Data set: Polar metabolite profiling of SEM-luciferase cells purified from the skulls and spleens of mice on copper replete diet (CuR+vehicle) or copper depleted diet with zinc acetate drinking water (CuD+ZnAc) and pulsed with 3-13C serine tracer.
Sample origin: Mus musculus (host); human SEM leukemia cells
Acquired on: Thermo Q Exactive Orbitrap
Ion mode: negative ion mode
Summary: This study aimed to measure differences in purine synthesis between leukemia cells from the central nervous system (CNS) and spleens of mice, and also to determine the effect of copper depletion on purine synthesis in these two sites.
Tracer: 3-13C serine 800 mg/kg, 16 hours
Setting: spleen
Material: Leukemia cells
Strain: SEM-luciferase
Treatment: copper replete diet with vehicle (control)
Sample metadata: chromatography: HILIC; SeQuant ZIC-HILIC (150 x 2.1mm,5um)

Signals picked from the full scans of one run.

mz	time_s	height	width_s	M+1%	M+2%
126.996	136	3.5e6	10	-	-
197.013	136	2.6e6	10	12	31
279.993	136	2.4e6	13	16	-
128.993	136	1.3e6	9	-	-
176.036	136	9.9e5	10	-	-
125.988	136	8.3e5	8	-	-
598.236	136	2.7e5	7	-	-
121.041	138	1.5e6	18	-	-
172.958	138	1.1e6	11	-	-
312.997	138	9.2e5	13	-	-
423.967	138	6.0e5	11	-	-
107.062	138	4.7e5	17	-	-
133.041	138	4.3e5	13	-	-
149.994	138	3.5e5	8	-	-
829.583	138	2.6e5	21	-	-
241.120	139	1.0e6	16	-	-
149.036	139	8.4e5	25	-	-
209.991	139	5.0e5	10	-	-
182.038	139	3.6e5	11	-	-
179.072	139	3.4e5	15	-	-
178.927	139	3.2e5	10	-	-
259.034	139	3.2e5	8	-	-
185.987	140	4.7e5	28	-	-
465.110	140	2.3e5	9	-	-
232.024	140	2.0e5	6	-	-
192.067	141	3.6e5	18	-	-
137.061	141	3.3e5	8	-	-
187.062	141	3.2e5	7	-	-
139.994	141	2.9e5	17	-	-
768.555	141	2.7e5	14	-	-
389.988	141	1.9e5	7	-	-
137.025	142	8.1e5	52	-	-
178.981	142	6.8e5	28	-	-
171.067	142	5.6e5	34	-	-
185.082	142	5.1e5	39	-	-
177.031	142	3.5e5	13	-	-
381.982	143	2.5e6	14	17	-
178.984	143	1.5e6	16	-	-
407.003	143	8.4e5	21	-	-
197.082	143	4.3e5	20	-	-
111.020	143	3.0e5	18	-	-
101.061	144	1.2e6	22	-	-
364.062	144	8.8e5	20	-	-
210.023	144	8.0e5	13	-	-
172.958	144	7.8e5	30	-	-
182.987	144	7.4e5	14	-	-
151.040	144	5.1e5	15	-	-
165.989	144	4.2e5	33	-	-
222.994	144	2.9e5	10	-	-
368.573	144	2.8e5	9	-	-
123.011	144	2.7e5	5	-	-
225.161	144	2.5e5	13	-	-
290.991	144	2.4e5	13	-	-
131.072	146	5.0e5	41	-	-
149.000	146	4.3e5	21	-	-
132.987	146	3.4e5	21	-	-
806.597	146	1.9e5	7	-	-
468.954	147	8.9e5	25	-	-
159.103	147	5.8e5	18	-	-
232.925	147	3.5e5	11	-	-
856.611	147	2.1e5	13	-	-
893.578	147	1.9e5	8	-	-
353.217	147	1.9e5	6	-	-
413.943	148	1.3e6	22	21	-
115.040	148	7.6e5	18	-	-
364.992	148	7.0e5	8	-	-
147.057	148	6.4e5	17	-	-
194.005	148	4.1e5	15	-	-
126.012	149	2.7e6	13	-	-
143.072	149	5.8e5	33	-	-
174.998	149	3.4e5	31	-	-
101.036	149	3.2e5	111	-	-
151.001	149	3.0e5	15	-	-
282.009	149	2.9e5	7	-	-
184.968	149	2.8e5	7	-	-
163.982	149	2.8e5	10	-	-
420.034	149	2.0e5	10	-	-
195.004	150	2.9e6	51	-	-
178.985	150	1.8e6	26	-	-
151.006	150	1.0e6	38	-	-
85.004	150	8.8e5	60	-	-
298.157	150	8.3e5	9	-	-
415.009	150	5.4e5	25	-	-
283.192	150	3.5e5	17	-	-
222.015	150	3.1e5	18	-	-
105.976	150	2.8e5	17	-	-
191.020	150	2.8e5	9	-	-
157.051	150	2.5e5	9	-	-
150.990	151	3.7e6	44	-	-
261.938	151	2.0e6	13	11	-
181.992	151	1.6e6	44	-	-
224.987	151	8.1e5	28	-	-
135.003	151	7.9e5	40	-	-
149.001	151	6.5e5	18	-	-
221.022	151	6.5e5	29	-	-
310.004	151	6.1e5	10	-	-
188.093	151	5.2e5	15	-	-
178.051	151	5.1e5	13	-	-
181.000	151	4.6e5	18	-	-
840.546	151	2.5e5	25	-	-
142.999	151	2.3e5	14	-	-
176.029	151	2.0e5	6	-	-
91.022	153	2.0e6	13	-	-
128.009	153	9.6e5	13	-	-
399.944	153	7.7e5	22	-	-
186.114	153	6.9e5	25	-	-
222.994	153	3.7e5	17	-	-
96.009	153	3.2e5	21	-	-
895.595	153	2.5e5	15	-	-
153.023	153	2.5e5	6	-	-
127.077	153	2.2e5	11	-	-
179.989	154	1.2e6	37	-	-
179.003	154	7.5e5	29	-	-
447.004	154	4.1e5	16	-	-
102.002	154	2.9e5	8	-	-
135.045	154	2.9e5	28	-	-
384.964	155	7.5e5	13	-	-
178.928	155	4.9e5	28	-	-
113.025	155	4.7e5	14	-	-
741.530	155	4.6e5	9	-	-
133.995	155	4.1e5	29	-	-
195.012	155	2.7e5	11	-	-
224.978	156	3.1e6	37	11	-
289.030	156	5.4e5	26	-	-
284.957	156	4.0e5	25	-	-
132.057	156	3.0e5	8	-	-
493.122	156	2.5e5	5	-	-
849.610	158	3.4e5	10	-	-
83.014	159	2.6e6	9	-	-
322.981	159	1.9e6	10	-	-
209.003	159	1.2e6	15	-	-
200.003	159	1.1e6	17	-	-
368.967	159	1.0e6	15	-	-
244.946	159	8.8e5	16	-	-
144.031	159	6.8e5	14	-	-
533.993	159	6.5e5	8	-	-
154.968	159	5.6e5	9	-	-
173.018	159	4.3e5	37	-	-
128.993	159	3.4e5	6	-	-
135.945	161	3.5e6	37	-	-
120.009	161	1.8e6	54	-	-
179.992	161	1.5e6	42	-	-
133.017	161	7.5e5	32	-	-
151.998	161	6.6e5	33	-	-
480.892	161	6.1e5	15	-	-
84.009	161	5.1e5	31	-	-
163.986	161	4.9e5	23	-	-
237.052	161	3.9e5	7	-	-
461.909	162	1.3e6	20	-	-
117.056	162	9.3e5	18	-	-
392.987	162	8.6e5	20	-	-
176.039	162	8.0e5	15	-	-
213.982	162	4.4e5	21	-	-
179.001	163	1.9e6	39	-	-
170.010	163	7.2e5	9	-	-
521.993	163	5.8e5	9	-	-
130.017	163	5.1e5	20	-	-
158.083	163	4.7e5	25	-	-
199.961	163	4.4e5	18	-	-
78.011	163	2.9e5	20	-	-
442.933	164	1.6e6	21	-	-
794.559	164	5.8e5	15	-	-
368.976	164	5.7e5	9	-	-
118.030	164	4.3e5	39	-	-
165.993	165	3.4e6	41	-	-
139.989	165	2.4e6	8	-	-
165.997	165	9.2e5	45	-	-
125.997	165	8.3e5	10	-	-
149.994	165	7.5e5	14	-	-
488.913	165	5.7e5	11	-	-
125.036	165	4.4e5	10	-	-
166.985	166	2.1e6	46	-	-
178.999	166	1.0e6	31	-	-
223.981	166	8.4e5	13	-	-
449.923	166	6.1e5	9	-	-
380.985	166	5.5e5	7	-	-
194.007	166	4.2e5	37	-	-
260.923	167	3.2e6	22	-	-
275.988	167	2.9e6	19	-	-
335.948	167	9.2e5	11	-	-
121.983	167	9.0e5	36	-	-
148.024	167	8.8e5	41	-	-
179.976	167	7.3e5	9	-	-
156.980	167	7.2e5	9	-	-
295.964	167	6.7e5	8	-	-
89.999	167	6.2e5	11	-	-
289.002	167	4.8e5	5	-	-
128.964	169	3.4e6	30	-	-
168.967	169	2.2e6	20	-	-
216.934	169	1.5e6	18	-	-
169.008	169	5.7e5	9	-	-
136.971	169	4.2e5	7	-	-
144.959	170	3.3e6	22	-	-
139.964	170	2.2e6	14	-	-
116.964	170	1.7e6	14	-	-
143.959	170	1.6e6	15	-	-
404.930	170	8.5e5	10	-	-
100.953	170	6.9e5	9	-	-
137.998	170	5.6e5	38	-	-
448.920	171	3.0e6	16	-	-
854.888	171	2.8e6	11	-	-
287.998	171	2.4e6	19	-	-
276.981	171	2.0e6	15	-	-
108.995	171	1.7e6	18	-	-
293.953	171	1.3e6	13	-	-
183.067	171	1.2e6	14	-	-
143.963	171	1.1e6	9	-	-
184.952	171	1.1e6	14	-	-
130.932	171	1.0e6	7	-	-
115.972	171	8.2e5	9	-	-
84.992	171	7.3e5	10	-	-
151.964	172	3.5e6	23	-	-
261.959	172	3.4e6	22	-	-
185.961	172	2.7e6	14	-	-
155.963	172	2.0e6	16	-	-
138.002	172	1.1e6	7	-	-
152.983	172	1.1e6	14	-	-
167.959	172	8.4e5	11	-	-
105.976	172	7.4e5	13	-	-
140.972	172	7.3e5	14	-	-
106.736	172	7.0e5	13	-	-
122.025	172	6.5e5	5	-	-
95.014	173	3.4e6	26	-	-
290.980	173	3.4e6	16	-	-
340.954	173	2.9e6	22	-	-
187.949	173	2.2e6	15	-	-
91.716	173	1.3e6	14	-	-
414.921	173	1.0e6	17	-	-
111.986	174	3.3e6	29	-	-
199.949	174	3.0e6	25	-	-
320.974	174	2.9e6	21	-	-
172.954	174	1.8e6	15	-	-
80.981	174	1.7e6	16	-	-
107.014	174	1.2e6	10	-	-
110.987	174	1.2e6	7	-	-
105.022	175	3.0e6	32	-	-
156.966	175	2.5e6	19	-	-
601.778	178	3.4e6	17	-	-
84.975	178	3.4e6	67	-	-
430.930	178	2.5e6	17	-	-
231.955	178	2.2e6	18	-	-
138.981	178	1.7e6	8	-	-
97.983	178	1.1e6	19	-	-
321.966	179	2.3e6	14	-	-
263.973	179	2.3e6	11	-	-
129.020	179	1.9e6	15	-	-
721.161	179	1.7e6	10	-	-
169.987	179	1.7e6	5	-	-
619.961	179	1.6e6	10	-	-
125.978	179	1.3e6	11	-	-
109.983	180	3.2e6	41	-	-
302.967	180	2.5e6	21	-	-
139.981	180	2.4e6	34	-	-
170.980	180	2.1e6	31	-	-
261.990	180	1.6e6	8	-	-
110.994	181	2.4e6	9	-	-
110.993	181	2.2e6	25	-	-
139.023	181	1.9e6	14	-	-
98.991	182	3.0e6	38	-	-
83.991	182	2.2e6	13	-	-
192.979	185	3.1e6	7	-	-
394.753	185	2.4e6	10	-	-
395.176	185	2.0e6	11	-	-
394.917	186	2.4e6	9	-	-
218.104	187	2.7e6	25	-	-
217.982	187	2.4e6	22	-	-
79.019	187	2.0e6	25	-	-
233.987	188	2.3e6	10	-	-
241.975	188	2.0e6	15	-	-
229.016	189	3.2e6	29	-	-
189.979	189	2.1e6	8	-	-
199.991	190	2.8e6	19	-	-
220.974	190	2.6e6	16	-	-
197.982	190	2.6e6	10	-	-
91.717	193	2.8e6	11	-	-
576.770	194	3.1e6	10	-	-
154.994	195	2.8e6	23	-	-
92.998	197	3.2e6	62	-	-
814.923	197	3.1e6	29	-	-
176.984	197	3.0e6	22	-	-
214.995	197	2.7e6	22	-	-
156.996	197	1.9e6	14	-	-
178.988	198	2.6e6	23	-	-
88.107	198	1.9e6	13	-	-
170.992	200	2.9e6	10	-	-
243.985	201	3.2e6	31	-	-
212.018	202	3.6e6	93	-	-
91.717	202	3.1e6	28	-	-
140.051	203	1.6e6	5	-	-
94.996	204	3.6e6	69	-	-
198.986	208	2.9e6	17	-	-
395.179	209	3.5e6	20	-	-
289.954	210	2.5e6	6	-	-
219.983	213	2.9e6	17	-	-
230.995	214	2.9e6	39	-	-
259.963	217	3.5e6	55	-	-
156.001	217	3.3e6	28	-	-
395.016	217	3.1e6	9	-	-
168.046	222	2.9e6	45	-	-
176.984	224	3.3e6	46	-	-
91.717	225	3.5e6	25	-	-
194.012	227	2.9e6	25	-	-
178.988	227	2.8e6	31	-	-
175.025	228	3.3e6	21	-	-
230.995	232	2.4e6	8	-	-
140.990	233	3.4e6	37	-	-
241.975	233	2.9e6	7	-	-
173.007	234	3.6e6	73	-	-
198.986	234	2.9e6	18	-	-
202.014	234	2.2e6	11	-	-
618.957	235	2.4e6	23	-	-
111.986	236	3.1e6	9	-	-
170.992	236	2.7e6	6	-	-
88.217	243	1.8e6	13	-	-
197.982	244	3.4e6	38	-	-
220.974	244	3.3e6	73	-	-
192.979	244	2.4e6	36	-	-
88.107	247	3.5e6	38	-	-
214.995	247	2.8e6	26	-	-
156.996	247	2.8e6	18	-	-
105.022	247	2.2e6	10	-	-
88.105	248	3.3e6	70	-	-
263.972	248	2.6e6	16	-	-
218.990	249	3.2e6	91	-	-
109.983	249	2.7e6	20	-	-
178.988	249	2.6e6	28	-	-
217.982	249	2.4e6	9	-	-
262.984	251	3.5e6	10	-	-
201.997	251	2.3e6	23	-	-
91.717	252	3.7e6	48	-	-
139.023	253	3.4e6	63	-	-
219.983	253	2.3e6	9	-	-
78.906	253	2.3e6	91	-	-
135.030	253	2.0e6	14	-	-
259.963	255	2.8e6	32	-	-
92.998	257	3.5e6	30	-	-
305.979	258	2.1e6	9	-	-
247.978	259	2.9e6	24	-	-
394.760	260	3.3e6	22	-	-
88.108	260	2.7e6	46	-	-
261.990	262	3.0e6	16	-	-
258.028	262	2.4e6	9	-	-
171.996	263	3.3e6	13	-	-
170.992	263	2.8e6	25	-	-
176.984	264	3.4e6	13	-	-
241.975	264	2.7e6	28	-	-
174.984	264	2.7e6	15	-	-
174.015	264	2.1e6	13	-	-
91.717	265	2.5e6	23	-	-
204.998	265	2.4e6	9	-	-
177.002	265	2.1e6	7	-	-
219.983	266	2.6e6	6	-	-
283.987	266	2.3e6	16	-	-
394.756	268	2.4e6	22	-	-
198.015	268	2.0e6	19	-	-
286.972	268	1.4e6	7	-	-
814.922	270	2.9e6	32	-	-
138.980	270	2.7e6	6	-	-
199.038	270	2.5e6	6	-	-
707.145	270	2.3e6	34	-	-
167.005	271	3.5e6	10	-	-
258.097	271	2.6e6	22	-	-
576.770	271	2.5e6	7	-	-
164.072	271	2.2e6	24	-	-
297.154	271	2.0e6	13	-	-
243.985	271	1.9e6	10	-	-
199.991	271	1.8e6	13	-	-
178.988	271	1.4e6	5	-	-
123.009	272	2.1e6	32	-	-
150.002	272	1.9e6	26	-	-
141.985	272	1.3e6	14	-	-
226.009	273	2.3e6	8	-	-
108.004	273	9.6e5	9	-	-
126.968	274	2.3e6	34	-	-
131.091	274	2.2e6	16	-	-
410.961	274	2.0e6	18	-	-
382.949	274	1.2e6	21	-	-
95.014	274	1.2e6	13	-	-
735.176	275	1.6e6	15	-	-
247.978	275	1.6e6	15	-	-
147.020	275	1.5e6	14	-	-
228.951	276	3.0e6	28	-	-
99.009	276	1.8e6	28	-	-
138.002	278	2.9e6	17	-	-
142.963	278	2.4e6	32	-	-
335.017	278	2.1e6	11	-	-
262.984	278	1.8e6	10	-	-
625.951	278	1.7e6	10	-	-
910.020	278	1.4e6	17	-	-
136.004	278	1.2e6	24	-	-
213.982	278	1.2e6	31	-	-
147.015	278	1.1e6	9	-	-
490.528	278	8.7e5	11	-	-
222.982	279	2.2e6	39	-	-
343.968	279	1.7e6	8	-	-
326.189	279	1.7e6	19	-	-
319.004	280	1.6e6	17	-	-
270.043	280	1.5e6	28	-	-
98.991	280	1.2e6	8	-	-
156.996	280	9.5e5	6	-	-
